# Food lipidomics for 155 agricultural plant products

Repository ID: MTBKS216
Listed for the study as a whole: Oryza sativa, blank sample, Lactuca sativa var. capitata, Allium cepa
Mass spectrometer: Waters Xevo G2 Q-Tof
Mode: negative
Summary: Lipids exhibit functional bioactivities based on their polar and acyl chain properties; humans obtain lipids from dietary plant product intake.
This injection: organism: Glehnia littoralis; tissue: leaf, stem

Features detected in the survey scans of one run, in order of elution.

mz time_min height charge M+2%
134.038 7.65 2.6e2 - -
955.767 7.66 8.3e2 - -
121.044 7.66 5.5e2 - -
144.878 7.66 8.6e2 - -
299.199 7.66 7.6e2 - -
300.208 7.66 3.2e2 - -
672.466 7.67 3.3e2 - -
802.554 7.67 2.1e2 - -
255.818 7.67 2.4e2 - -
219.846 7.68 8.7e2 - -
1025.788 7.68 4.6e2 - -
669.440 7.68 2.9e2 - -
699.500 7.68 2.4e2 - -
180.838 7.68 7.2e2 - -
320.717 7.68 5.3e2 - -
199.803 7.68 4.5e2 - -
976.818 7.68 4.2e2 - -
747.602 7.68 3.2e2 - -
162.841 7.68 2.7e2 - -
221.842 7.69 6.4e2 - -
1447.957 7.69 3.8e2 - -
146.965 7.69 3.2e2 - -
293.170 7.69 2.3e2 - -
1028.786 7.69 2.1e2 - -
134.034 7.69 6.1e2 - -
187.942 7.69 5.4e2 - -
802.568 7.69 2.1e2 - -
672.475 7.70 4.5e2 - -
255.823 7.70 3.5e2 - -
697.464 7.70 2.4e2 - -
136.050 7.70 2.1e2 - -
199.806 7.73 5.6e2 - -
180.842 7.73 7.7e2 - -
144.884 7.73 6.2e2 - -
1026.773 7.74 3.1e2 - -
1052.777 7.74 1.8e2 - -
695.462 7.74 7.5e2 - -
959.790 7.74 5.9e2 - -
992.806 7.75 4.5e2 - -
989.787 7.75 5.1e2 - -
182.834 7.75 1.9e2 - -
221.846 7.76 4.0e2 - -
121.041 7.76 2.7e2 - -
219.845 7.76 8.1e2 - -
299.199 7.76 6.4e2 1 -
974.769 7.76 4.1e2 - -
115.920 7.76 2.0e2 - -
1039.816 7.77 3.8e2 - -
146.965 7.77 2.9e2 - -
124.052 7.77 2.9e2 - -
107.026 7.77 2.3e2 - -
991.824 7.77 4.8e2 - -
949.743 7.77 3.6e2 - -
947.742 7.77 7.7e2 - -
127.050 7.77 3.0e2 - -
696.472 7.78 3.7e2 - -
699.508 7.78 3.1e2 - -
1012.803 7.78 4.6e2 - -
863.679 7.78 4.1e2 - -
1013.792 7.78 2.8e2 - -
1014.814 7.78 1.9e2 - -
1023.830 7.79 2.5e2 - -
322.714 7.79 5.5e2 - -
180.838 7.79 7.9e2 - -
1011.798 7.79 7.8e2 - -
221.842 7.79 5.5e2 - -
1279.002 7.79 2.2e2 - -
734.464 7.79 2.2e2 - -
1015.808 7.79 2.0e2 - -
947.756 7.80 6.5e2 - -
1021.811 7.80 5.0e2 - -
937.531 7.80 3.0e2 1 -
158.893 7.80 2.0e2 - -
195.811 7.81 6.6e2 - -
977.806 7.81 4.6e2 - -
1022.838 7.81 3.4e2 - -
320.707 7.81 2.0e2 - -
1054.843 7.84 4.1e2 - -
257.822 7.84 2.4e2 - -
162.838 7.84 2.2e2 - -
696.460 7.85 4.3e2 - -
1496.238 7.85 3.6e2 - -
1053.877 7.85 2.6e2 - -
1028.802 7.85 2.0e2 - -
969.781 7.86 8.4e2 1 -
221.846 7.86 5.3e2 - -
255.826 7.86 5.2e2 - -
1042.795 7.86 2.4e2 - -
261.891 7.87 3.4e2 - -
144.880 7.88 4.0e2 - -
959.761 7.88 3.5e2 - -
1017.837 7.88 3.2e2 - -
160.841 7.88 2.8e2 - -
669.465 7.88 2.7e2 - -
158.975 7.88 8.3e2 - -
299.205 7.88 8.0e2 - -
990.795 7.88 4.8e2 - -
1025.784 7.88 4.2e2 - -
669.447 7.88 3.8e2 - -
1027.778 7.88 2.5e2 - -
